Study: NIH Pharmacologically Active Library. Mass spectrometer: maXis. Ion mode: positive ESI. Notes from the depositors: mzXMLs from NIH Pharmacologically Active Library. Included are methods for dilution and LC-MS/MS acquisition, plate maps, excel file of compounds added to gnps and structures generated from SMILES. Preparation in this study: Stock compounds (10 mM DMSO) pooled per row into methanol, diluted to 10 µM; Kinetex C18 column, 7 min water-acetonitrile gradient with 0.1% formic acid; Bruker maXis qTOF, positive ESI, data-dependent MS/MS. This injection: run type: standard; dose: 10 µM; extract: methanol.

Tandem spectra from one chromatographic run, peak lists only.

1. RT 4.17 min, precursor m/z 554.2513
(554.2469,100), (500.2062,71), (519.2442,33), (160.0847,28), (518.2228,27), (435.9903,26), (442.4431,25), (502.2139,25), (340.0435,24), (185.9478,24), (535.6748,24), (537.2235,23), (552.3538,23), (289.0400,22)

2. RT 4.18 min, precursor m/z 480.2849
(153.0187,100), (241.0502,47), (162.0667,37), (197.0587,34), (213.0513,33), (257.0424,32), (149.0216,30), (161.0615,30), (379.1016,27), (195.0288,26), (295.0603,24), (371.1115,24), (129.0734,23), (239.0614,23)

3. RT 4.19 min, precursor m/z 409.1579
(208.0615,100), (206.0368,61), (334.0870,42), (170.0619,40), (220.0508,38), (238.0621,34), (148.0427,26), (260.0543,26), (222.0486,23), (233.0620,23), (196.0760,23), (177.0131,22), (296.0894,22), (142.0701,21)

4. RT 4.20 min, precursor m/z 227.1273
(138.9648,100), (145.9322,70), (117.0246,58), (120.9541,43), (119.9602,42), (159.9965,40), (118.9682,38), (94.9343,32)

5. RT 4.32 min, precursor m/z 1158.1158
(237.1134,100), (427.2406,24), (239.1217,23), (187.0648,22), (827.8807,21), (945.0167,21), (677.1715,20), (236.8160,18), (267.1228,18), (587.9011,17), (208.0209,17), (107.9701,17), (236.1610,16), (930.7053,16)

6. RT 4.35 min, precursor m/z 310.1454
(160.9748,100), (162.9700,40), (89.0440,29), (149.1815,28), (129.0732,25), (161.9772,25), (150.0945,23), (111.0526,22), (166.0160,22), (277.0329,22), (98.9552,21), (227.8967,21), (225.0483,20), (226.1543,20)

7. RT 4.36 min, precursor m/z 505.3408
(372.7887,100), (359.0790,82), (420.8021,82), (199.1273,78), (337.0404,78), (279.0010,75), (356.9099,75), (251.9511,73), (394.8049,73), (304.1479,69), (447.7756,65), (344.8238,62), (310.8698,60), (467.7976,58)

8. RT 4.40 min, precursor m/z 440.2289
(167.1207,100), (323.2194,41), (185.1044,35), (413.2224,32), (412.2554,30), (110.8974,29), (297.1730,29), (178.1308,27), (101.9453,27), (187.0129,27), (246.8902,27), (319.9323,27), (217.1995,26), (410.2000,26)

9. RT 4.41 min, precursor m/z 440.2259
(167.1168,100), (168.1230,33), (180.1515,23), (139.0992,19), (248.2150,19), (175.1182,18), (107.9701,17), (255.1105,17), (122.1609,16), (123.8407,15), (139.1233,15), (178.1310,15), (112.1270,15), (254.1800,15)

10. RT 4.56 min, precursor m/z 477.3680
(250.1791,100), (251.1846,30), (262.9489,13), (301.9028,12), (354.9012,12), (232.1378,11), (199.1414,10), (249.9270,10), (112.1143,10), (251.1248,9), (200.8048,9), (307.9221,8), (270.1364,8), (408.2487,8)

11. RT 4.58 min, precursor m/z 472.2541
(199.1424,100), (167.1174,19), (127.1236,14), (200.1443,10), (472.2530,8), (139.1200,8), (303.1766,8), (140.1269,8), (194.9200,7), (139.9997,7), (177.9265,7), (323.2196,7), (155.0803,6), (234.0369,6)

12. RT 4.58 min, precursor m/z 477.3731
(250.1787,100), (251.1840,43), (251.1227,18), (217.9013,15), (282.3487,14), (167.1206,12), (158.1213,12), (285.1380,11), (379.9239,10), (102.9163,10), (239.0601,10), (268.1250,9), (375.1903,9), (113.1133,9)

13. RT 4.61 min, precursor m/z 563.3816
(563.3812,100), (548.9158,12), (389.2601,11), (506.2803,11), (356.9248,10), (161.0429,10), (226.9122,10), (335.1829,10), (288.9585,10), (261.0898,9), (355.2085,9), (526.6241,9), (199.0711,9), (466.7992,9)

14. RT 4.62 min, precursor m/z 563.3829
(563.3759,100), (531.9952,5), (323.1587,5), (378.9274,4), (482.1982,4), (489.8064,4), (283.1183,4), (380.0402,4), (561.3612,4), (337.1132,4), (364.9408,4), (190.9199,4), (297.1010,4), (331.9005,4)

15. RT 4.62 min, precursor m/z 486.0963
(195.9953,100), (160.0416,67), (197.9920,40), (338.9947,33), (238.0137,28), (296.9883,26), (196.9913,24), (114.0344,23), (322.0469,22), (199.9988,17), (168.0025,16), (297.1010,16), (111.9921,16), (341.0126,15)

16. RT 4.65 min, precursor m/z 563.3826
(563.3759,100), (250.1806,3), (387.7338,3), (513.6601,3), (298.1344,3), (273.1770,2), (343.8779,2), (279.0472,2), (323.2157,2), (218.0598,2), (470.9966,2), (207.0573,2), (213.0978,2), (540.9890,2)

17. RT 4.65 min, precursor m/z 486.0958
(195.9960,100), (160.0418,61), (197.9936,29), (114.0374,26), (238.0035,25), (320.9888,15), (167.9985,12), (282.0227,12), (338.9990,12), (161.0452,11), (200.0369,11), (311.0090,11), (172.0432,11), (196.9946,10)

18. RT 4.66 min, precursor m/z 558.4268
(433.8436,100), (149.0282,96), (250.1785,96), (175.1259,94), (411.0599,91), (101.0950,87), (317.0303,85), (242.0821,74), (290.9443,70), (413.8409,69), (213.1152,65), (228.9313,65), (333.2252,63), (292.9235,61)

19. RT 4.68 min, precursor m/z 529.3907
(123.1173,100), (529.3904,77), (140.1410,67), (482.4002,54), (342.2599,53), (297.0222,39), (250.1534,37), (121.0985,34), (419.2437,32), (484.4078,31), (146.9461,29), (204.0015,29), (245.9187,29), (356.8608,28)

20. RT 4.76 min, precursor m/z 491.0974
(197.9928,100), (114.0385,43), (198.9953,40), (160.0419,37), (240.0105,32), (195.9943,29), (161.0469,19), (162.0397,19), (172.0429,18), (238.0117,18), (314.0005,17), (325.0421,14), (241.0087,14), (306.0338,14)

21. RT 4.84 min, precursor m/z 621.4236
(621.4167,100), (566.2711,9), (198.0865,9), (399.0075,8), (579.3131,8), (586.9550,7), (332.0382,7), (403.1529,7), (618.3991,7), (214.9176,7), (331.2190,7), (619.3795,6), (163.1078,6), (252.8773,6)

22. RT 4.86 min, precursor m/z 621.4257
(621.4195,100), (545.3867,4), (323.0155,3), (465.6774,3), (369.9425,3), (588.0600,3), (315.8196,3), (615.7593,3), (357.1391,3), (545.6238,3), (364.8610,3), (619.3451,3), (155.0703,3), (393.2283,3)

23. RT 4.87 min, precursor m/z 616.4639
(486.7981,100), (257.1108,93), (457.0845,93), (452.8181,86), (446.7566,85), (195.9912,83), (296.8301,80), (434.0138,76), (155.0728,75), (357.9595,73), (385.2259,73), (236.1669,71), (285.8105,71), (402.9973,71)

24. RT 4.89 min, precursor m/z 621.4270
(621.4194,100), (271.1564,3), (401.0939,2), (614.8561,2), (587.3848,2), (291.9980,2), (431.3189,2), (235.7818,2), (370.8658,2), (357.7037,2), (577.3991,2), (251.0074,2), (429.2852,2), (290.3338,2)

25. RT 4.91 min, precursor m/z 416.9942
(158.9760,100), (160.9743,61), (144.1847,15), (252.8902,13), (219.1547,11), (62.9125,11), (147.0789,11), (192.0822,10), (223.8377,10), (306.8508,10), (175.1050,10), (344.9087,10), (416.9890,9), (169.0145,9)

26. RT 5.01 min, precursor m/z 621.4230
(621.4203,100), (619.3968,87), (532.1101,42), (336.2259,36), (365.1234,34), (223.1146,33), (132.0478,27), (340.8363,27), (370.9539,27), (455.1038,27), (520.4036,26), (241.0460,25), (314.2229,25), (465.5443,24)

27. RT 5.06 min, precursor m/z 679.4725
(419.2846,100), (239.0509,89), (395.0659,74), (522.7537,73), (158.9659,71), (487.9408,71), (451.4555,70), (659.8246,64), (427.0719,61), (415.8317,56), (289.1684,55), (350.1626,55), (545.3684,55), (437.2001,53)

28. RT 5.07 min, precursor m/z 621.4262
(163.1487,100), (149.1013,96), (511.0116,94), (338.3350,92), (418.3681,92), (433.2100,88), (447.8344,88), (322.2471,83), (134.9846,77), (419.7738,73), (501.9102,71), (619.4102,71), (619.3256,69), (302.8960,67)

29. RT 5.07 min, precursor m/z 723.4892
(723.4814,100), (285.0944,49), (586.6132,44), (526.0125,43), (458.8736,39), (337.8373,38), (633.6176,38), (665.1882,36), (263.1005,34), (278.8314,33), (384.0472,33), (128.9422,31), (456.9528,31), (659.6559,31)

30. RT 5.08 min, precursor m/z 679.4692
(679.4601,100), (563.3956,6), (452.1366,5), (437.2125,5), (604.4476,5), (391.1512,5), (307.2239,5), (313.2112,4), (377.4297,4), (448.9428,4), (498.3493,4), (273.1867,4), (387.1425,4), (468.8742,4)

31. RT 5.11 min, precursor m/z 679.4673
(679.4592,100), (545.3547,4), (603.4062,3), (505.3183,3), (166.8249,3), (353.4217,3), (404.7816,3), (197.1076,3), (438.0081,3), (589.7317,3), (331.1724,3), (656.0369,3), (267.1938,3), (408.7556,3)

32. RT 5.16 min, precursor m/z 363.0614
(213.0269,100), (343.0487,86), (131.0326,41), (201.0270,40), (202.0358,33), (295.0519,31), (158.0287,29), (299.0554,27), (363.0569,27), (315.0489,24), (267.0527,22), (344.0488,22), (287.0615,21), (318.0529,17)

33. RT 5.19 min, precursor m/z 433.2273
(119.0870,100), (135.0795,66), (147.0789,46), (302.9376,45), (156.0385,43), (245.1017,43), (295.1592,42), (107.0890,40), (267.9319,40), (371.3719,40), (281.0259,35), (305.1379,35), (318.8796,35), (234.9360,34)

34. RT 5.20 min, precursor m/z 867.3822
(453.1672,100), (454.1716,24), (456.1644,14), (455.1661,11), (437.1860,6), (324.9072,5), (372.9692,5), (255.2505,4), (397.7407,4), (138.8927,4), (233.9669,4), (201.1490,4), (431.9309,4), (438.1662,4)

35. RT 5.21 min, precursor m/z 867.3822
(453.1649,100), (454.1712,32), (455.1667,26), (149.1425,5), (449.1659,5), (452.7289,5), (252.9976,5), (383.9532,4), (350.6540,4), (338.1919,4), (508.1267,4), (287.8429,4), (454.3147,4), (457.1566,4)

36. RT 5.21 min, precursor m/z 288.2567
(106.0857,100), (227.1936,72), (126.0386,41), (121.9146,40), (185.1097,40), (184.1713,39), (88.0700,38), (112.0784,38), (226.2125,35), (198.9333,33), (200.9399,33), (103.0535,30), (105.8668,29), (228.2091,29)

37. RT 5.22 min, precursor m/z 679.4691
(679.4592,100), (437.1828,32), (438.2003,32), (448.8116,21), (209.0036,18), (254.8974,18), (377.1857,18), (677.4528,18), (359.8824,18), (552.0393,17), (357.6732,17), (391.2020,17), (216.9912,16), (400.8822,16)

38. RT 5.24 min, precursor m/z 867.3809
(453.1686,100), (454.1675,32), (455.1649,12), (321.8290,10), (348.9122,8), (686.0356,8), (343.0666,8), (454.2295,8), (593.7690,7), (457.1568,7), (527.9448,7), (662.9415,7), (455.2481,7), (163.0774,7)

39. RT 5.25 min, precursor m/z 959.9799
(129.9862,100), (957.9711,53), (530.8350,50), (413.2830,49), (798.8876,48), (737.7728,46), (322.0330,45), (402.1232,45), (598.0647,45), (635.1570,43), (743.1236,43), (881.6411,42), (438.1789,41), (244.0871,40)

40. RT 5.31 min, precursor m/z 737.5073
(737.4977,100), (289.9000,10), (468.0689,10), (575.0010,9), (107.9640,9), (195.9942,9), (301.0630,9), (306.7707,9), (366.9934,9), (442.2712,9), (533.7002,9), (581.8940,9), (731.2996,9), (330.9261,8)

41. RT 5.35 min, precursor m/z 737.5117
(437.1989,100), (438.1865,95), (255.1135,70), (235.1188,69), (557.7357,61), (107.9659,58), (331.2516,57), (476.3592,54), (390.7928,53), (282.1244,49), (329.1720,46), (387.7729,46), (322.0931,45), (405.3298,45)

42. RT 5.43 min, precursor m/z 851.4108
(437.1964,100), (808.0106,32), (436.3303,31), (807.9664,28), (392.3208,26), (675.9695,25), (416.9521,24), (437.7449,24), (667.8594,24), (303.1278,23), (306.0386,22), (697.1892,22), (156.8449,22), (438.2147,22)

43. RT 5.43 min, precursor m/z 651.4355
(649.4128,100), (604.4073,25), (90.0459,20), (434.1296,20), (426.7671,19), (586.4438,18), (181.0889,18), (291.1853,17), (438.1906,16), (282.0474,15), (430.7688,14), (437.1993,14), (604.4666,14), (271.1215,13)

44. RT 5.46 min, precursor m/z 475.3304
(475.3242,100), (177.0858,54), (367.1227,47), (201.0049,43), (202.1635,43), (249.1910,42), (121.0941,41), (241.1788,41), (303.7139,38), (234.0094,36), (279.9657,36), (315.8585,33), (473.3279,33), (245.0829,31)

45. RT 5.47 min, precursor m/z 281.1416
(133.0652,100), (105.0700,48), (228.1011,24), (134.0678,22), (200.9599,22), (225.0423,21), (177.0012,21), (255.0534,21), (105.1023,20), (98.9652,19), (103.0493,18), (145.0919,18), (249.8640,18), (184.1093,17)

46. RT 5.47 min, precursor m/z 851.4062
(437.1914,100), (438.1953,23), (807.9784,17), (402.2626,8), (721.0713,8), (437.2650,8), (288.0087,8), (643.2328,8), (436.2643,7), (630.3853,7), (313.1831,7), (657.1201,7), (303.1212,7), (412.1385,6)

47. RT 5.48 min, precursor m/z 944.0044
(160.0442,100), (197.9951,76), (454.0498,43), (232.0647,39), (338.9961,39), (456.0553,34), (239.0038,31), (455.0773,31), (384.0706,29), (77.0624,24), (252.0079,24), (115.0436,24), (439.2166,23), (195.9938,23)

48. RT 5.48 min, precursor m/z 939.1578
(160.0432,100), (454.0665,81), (195.9966,43), (200.0350,38), (340.9997,35), (114.0381,33), (238.0041,31), (232.0643,20), (240.0037,20), (338.9980,19), (455.0669,19), (456.0540,19), (295.0276,16), (161.0415,16)

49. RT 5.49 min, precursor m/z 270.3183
(183.0979,100), (172.1180,90), (246.1059,90), (169.0842,86), (141.0141,80), (173.0907,80), (253.1623,76), (158.0912,75), (181.0916,68), (203.0247,66), (119.0832,63), (186.1294,58), (210.0696,58), (232.8751,58)

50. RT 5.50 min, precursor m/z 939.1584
(160.0423,100), (454.0620,57), (195.9952,50), (238.0064,33), (456.0626,32), (455.0655,29), (116.0729,23), (488.0823,23), (161.0455,20), (438.0443,20), (486.0874,20), (340.9963,20), (197.9947,19), (200.0373,16)

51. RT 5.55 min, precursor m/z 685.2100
(354.0972,100), (477.7860,39), (356.1001,39), (348.3441,38), (342.8975,35), (313.2010,33), (365.8201,33), (560.2872,33), (416.7376,32), (494.0625,32), (352.9094,30), (473.7270,29), (241.0153,29), (637.1099,29)

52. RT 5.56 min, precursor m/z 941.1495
(428.0883,100), (197.9893,65), (409.0637,59), (239.0142,56), (472.0851,51), (440.0897,50), (613.0898,47), (338.9929,47), (239.0849,44), (160.0477,43), (240.0061,42), (556.6984,42), (153.0645,40), (174.0594,39)

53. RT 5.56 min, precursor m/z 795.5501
(795.5389,100), (354.4253,37), (542.8015,35), (294.9167,34), (437.1464,32), (633.5280,29), (511.1245,28), (576.9070,27), (356.9741,26), (421.8237,25), (439.1169,25), (550.8439,25), (461.8462,22), (533.1718,22)

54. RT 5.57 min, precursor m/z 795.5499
(283.1487,100), (133.9554,98), (118.9726,94), (704.2397,87), (428.5130,82), (320.8697,80), (331.8393,78), (492.1090,78), (156.9897,76), (478.8175,74), (465.2571,72), (490.8867,70), (135.0009,69), (189.0765,69)

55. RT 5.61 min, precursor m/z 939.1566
(160.0432,100), (195.9948,58), (338.9980,48), (454.0628,36), (238.0065,32), (114.0355,24), (197.9924,20), (340.9969,18), (295.0264,17), (486.0931,14), (436.0495,12), (456.0666,12), (455.0683,11), (340.0006,11)

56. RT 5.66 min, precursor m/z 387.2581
(123.0811,100), (285.2197,62), (175.1465,53), (97.0641,47), (147.1173,44), (144.0913,41), (215.1385,39), (214.1343,38), (183.1139,37), (137.0966,36), (145.0994,35), (176.1546,33), (131.0857,33), (157.0947,33)

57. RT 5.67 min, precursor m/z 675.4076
(289.1535,100), (233.0929,23), (290.1518,10), (177.0288,8), (442.8818,6), (307.1596,6), (484.8193,6), (214.0372,5), (149.0622,5), (190.0188,5), (308.1452,5), (137.1109,5), (284.1605,5), (413.2782,5)

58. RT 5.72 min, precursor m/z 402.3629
(283.2625,100), (284.2647,27), (280.0290,18), (216.9239,17), (293.0667,17), (343.2288,17), (391.9860,17), (162.0927,15), (196.1166,15), (97.0656,15), (135.1118,15), (171.1324,14), (209.9225,14), (246.9903,14)

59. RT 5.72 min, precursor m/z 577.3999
(395.8493,100), (457.4249,79), (311.0205,77), (407.7900,70), (179.0778,69), (296.1994,69), (400.4720,67), (224.0878,66), (330.0430,66), (229.1392,64), (232.9176,64), (324.2365,64), (319.1638,63), (337.3763,63)

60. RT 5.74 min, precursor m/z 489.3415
(489.3344,100), (350.8406,26), (171.0621,26), (352.8267,22), (392.2304,22), (428.8645,19), (232.8721,19), (233.1394,18), (286.9961,18), (365.0701,16), (207.0975,16), (428.9163,16), (233.0787,15), (487.2505,15)

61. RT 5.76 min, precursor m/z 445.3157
(445.3116,100), (261.9105,30), (412.7648,27), (344.0147,26), (400.3208,25), (170.9268,21), (210.9649,19), (401.1335,19), (251.1649,18), (235.1251,18), (329.0206,18), (192.9908,17), (229.0127,16), (252.9281,16)

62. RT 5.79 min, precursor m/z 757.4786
(757.4747,100), (540.3416,16), (488.8996,14), (198.0306,14), (471.2649,12), (578.1406,12), (287.1378,12), (408.1777,12), (303.1489,11), (355.0698,11), (405.2060,11), (376.3207,11), (301.1596,10), (697.7208,10)

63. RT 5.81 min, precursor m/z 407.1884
(407.1856,100), (186.0399,22), (208.0927,22), (404.3011,22), (199.9933,22), (329.8770,22), (281.1694,21), (199.0122,21), (238.0120,20), (112.9928,19), (161.0808,19), (73.9701,19), (316.8322,19), (322.2329,19)

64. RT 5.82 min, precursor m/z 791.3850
(407.1790,100), (408.1871,52), (377.3795,14), (138.8295,14), (200.1510,13), (465.9957,13), (211.9114,12), (591.7537,12), (133.0699,12), (251.0547,11), (372.8578,11), (409.1763,11), (566.4329,11), (539.0933,10)

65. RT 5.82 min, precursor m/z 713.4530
(407.1757,100), (450.1077,94), (134.0590,92), (417.9287,89), (183.1062,88), (287.1481,86), (463.0958,84), (215.1017,81), (438.2412,72), (670.1718,72), (105.0799,70), (186.0752,70), (489.7892,69), (187.9833,66)

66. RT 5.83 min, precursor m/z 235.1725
(179.1067,100), (235.1707,56), (107.0496,31), (123.0453,22), (133.0676,21), (173.9455,18), (180.1155,18), (185.1858,17), (152.0344,16), (100.9251,16), (114.9134,16), (163.0770,16), (179.0353,16), (91.0517,16)

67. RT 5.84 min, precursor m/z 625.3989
(625.3927,100), (391.1973,16), (287.1470,15), (199.0936,10), (215.0900,9), (216.0807,9), (623.4089,9), (188.0542,9), (241.9771,9), (315.1835,9), (418.8569,9), (116.0170,8), (537.1819,8), (419.2276,8)

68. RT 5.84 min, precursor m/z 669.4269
(437.2002,100), (428.7147,94), (370.1725,86), (477.8031,85), (155.0704,82), (129.0575,78), (274.8840,78), (579.3905,75), (196.0025,72), (331.1832,69), (667.4541,69), (243.1209,68), (466.4856,68), (104.9963,66)

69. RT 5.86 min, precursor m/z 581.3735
(581.3655,100), (347.1664,14), (97.0225,9), (155.0700,9), (242.8851,9), (259.1158,9), (375.1953,9), (156.0739,8), (385.0777,8), (439.1624,8), (176.0228,8), (369.9580,7), (91.1239,7), (299.8555,7)

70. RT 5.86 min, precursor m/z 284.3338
(198.1231,100), (173.0361,73), (183.1034,61), (148.1211,55), (185.1185,50), (200.0721,48), (156.0882,46), (141.0047,45), (242.1474,45), (147.1146,42), (212.1390,42), (171.1065,41), (217.1058,41), (95.0487,40)

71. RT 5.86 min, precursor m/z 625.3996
(338.1667,100), (338.2142,100), (215.0871,94), (271.1546,94), (377.1950,94), (315.9613,87), (463.1514,87), (508.0779,87), (170.1004,85), (237.1591,81), (347.9353,81), (433.8979,81), (622.4550,81), (329.4035,77)

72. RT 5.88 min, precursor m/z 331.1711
(219.0414,100), (149.0932,43), (187.0167,38), (109.0627,34), (240.2706,31), (145.0462,23), (116.0597,23), (131.0958,21), (59.9041,20), (312.2502,20), (243.0804,19), (110.0689,19), (241.2592,19), (175.0233,18)

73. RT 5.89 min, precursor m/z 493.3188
(493.3160,100), (171.0647,15), (381.1836,12), (313.0879,12), (131.8557,12), (232.0936,12), (406.1759,11), (365.1347,11), (419.1688,11), (325.0398,11), (164.9560,10), (351.1314,10), (403.0452,10), (345.3227,10)

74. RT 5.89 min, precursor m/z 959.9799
(298.3475,100), (299.3532,23), (300.9074,11), (297.3103,10), (62.0425,10), (135.0077,9), (917.1954,9), (643.0205,9), (300.3449,8), (519.5275,8), (291.1142,8), (781.8043,8), (478.7516,8), (483.1252,8)

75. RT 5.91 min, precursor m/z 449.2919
(351.9674,100), (447.2811,100), (266.1048,98), (327.0631,93), (423.1773,91), (191.0326,89), (317.9276,89), (405.1573,83), (133.0675,78), (186.9395,78), (260.1130,78), (419.1877,76), (401.1636,74), (190.0107,72)

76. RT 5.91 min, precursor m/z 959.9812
(298.3500,100), (299.3464,41), (323.0692,26), (609.6946,26), (955.6512,26), (702.9455,24), (480.9534,22), (836.7918,22), (297.7979,22), (956.7260,22), (685.4093,21), (329.2444,20), (653.7850,20), (197.9886,19)

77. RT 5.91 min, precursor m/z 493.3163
(299.0081,100), (53.9870,85), (141.0543,83), (435.2503,83), (419.1766,82), (250.1314,78), (307.1401,76), (407.1713,74), (151.1497,72), (278.9110,72), (219.0632,70), (214.9089,68), (253.0167,68), (383.0336,68)

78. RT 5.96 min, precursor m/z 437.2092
(283.2621,100), (340.3195,88), (300.2872,42), (102.0932,27), (147.9976,14), (221.9776,13), (265.8583,12), (219.0339,12), (114.8942,11), (221.1599,11), (353.1448,11), (136.0969,10), (184.1634,10), (112.1228,10)

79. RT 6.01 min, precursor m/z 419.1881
(146.9796,100), (283.0206,100), (237.1616,94), (326.0303,94), (352.6914,81), (147.1220,79), (356.1949,79), (161.0880,75), (321.1575,75), (221.0469,74), (282.1240,74), (313.2141,72), (380.3266,64), (401.2763,64)

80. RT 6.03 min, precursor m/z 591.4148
(325.9661,100), (139.0733,89), (184.8878,85), (282.9207,85), (373.8689,85), (238.8969,82), (357.1541,82), (488.3274,82), (403.1930,80), (413.0357,75), (359.2409,71), (536.8216,71), (569.1878,71), (242.9314,69)

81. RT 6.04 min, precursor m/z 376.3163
(102.0885,100), (311.2960,85), (123.1165,77), (101.0290,51), (261.8879,51), (255.2217,49), (217.0001,46), (95.0816,45), (204.8978,45), (214.1451,45), (220.8875,45), (302.1827,45), (206.1219,44), (253.0673,43)

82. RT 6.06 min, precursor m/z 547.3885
(291.2248,100), (290.1064,77), (115.9654,76), (341.9762,76), (155.9613,73), (327.9455,73), (217.1057,71), (201.9060,69), (415.2796,69), (372.1737,68), (208.9950,66), (266.9138,66), (445.9197,60), (471.2602,60)

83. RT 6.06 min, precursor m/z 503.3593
(187.0181,100), (338.7083,96), (232.0739,83), (420.1895,75), (393.3821,74), (134.8227,72), (325.2012,72), (282.8972,70), (111.1469,68), (394.1009,68), (394.3222,68), (402.2224,66), (424.1480,66), (365.1537,64)

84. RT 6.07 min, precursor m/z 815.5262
(815.5158,100), (291.2364,21), (608.7806,18), (559.8012,17), (808.7331,16), (588.0887,15), (314.0852,15), (290.9308,14), (750.2526,14), (278.9010,13), (522.7715,13), (729.4000,13), (813.5569,13), (359.2032,13)

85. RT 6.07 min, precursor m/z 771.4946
(685.3967,100), (318.1549,82), (551.8809,55), (670.8158,53), (274.8608,48), (769.1293,46), (141.9896,45), (116.0319,44), (98.9018,43), (243.1197,43), (462.4191,43), (686.4206,43), (111.0484,42), (700.3994,42)

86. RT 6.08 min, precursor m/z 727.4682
(685.4247,100), (199.1076,38), (220.9379,35), (316.1629,35), (648.6047,34), (687.4529,34), (533.8563,33), (262.0910,32), (287.0333,32), (686.4513,32), (287.1446,32), (437.8537,32), (336.1237,30), (303.1489,30)

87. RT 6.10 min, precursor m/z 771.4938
(771.4886,100), (331.1589,15), (565.4852,13), (303.1521,12), (680.1106,12), (361.8333,10), (391.2067,10), (627.9136,10), (258.1361,10), (747.3768,10), (691.5305,9), (302.0927,9), (568.5563,9), (494.1458,9)

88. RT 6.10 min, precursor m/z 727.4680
(686.4452,100), (641.3457,67), (185.0827,51), (685.4208,48), (578.4895,37), (140.0773,36), (302.0719,36), (335.1244,35), (392.0332,35), (419.1835,34), (232.0860,34), (483.0943,34), (642.3542,34), (170.0936,33)

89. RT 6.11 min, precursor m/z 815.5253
(537.3906,100), (220.9288,71), (301.1455,70), (685.1912,70), (175.0443,67), (289.1478,65), (675.4213,65), (368.1988,64), (298.0279,62), (419.1823,61), (506.2845,61), (683.6707,61), (619.2359,59), (107.9700,56)

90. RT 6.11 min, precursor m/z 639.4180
(301.1376,100), (184.1686,78), (469.9648,78), (200.1113,76), (362.2348,74), (172.8812,72), (183.1059,72), (375.1887,68), (553.2857,67), (637.3851,67), (315.0595,66), (362.1917,62), (545.3214,62), (199.0893,59)

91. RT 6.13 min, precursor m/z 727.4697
(685.4371,100), (75.0575,57), (169.0479,57), (228.1429,53), (464.2693,51), (686.4465,51), (620.4545,50), (358.9879,49), (171.0672,46), (301.1401,46), (206.0303,45), (172.0682,44), (200.1084,44), (111.0399,43)
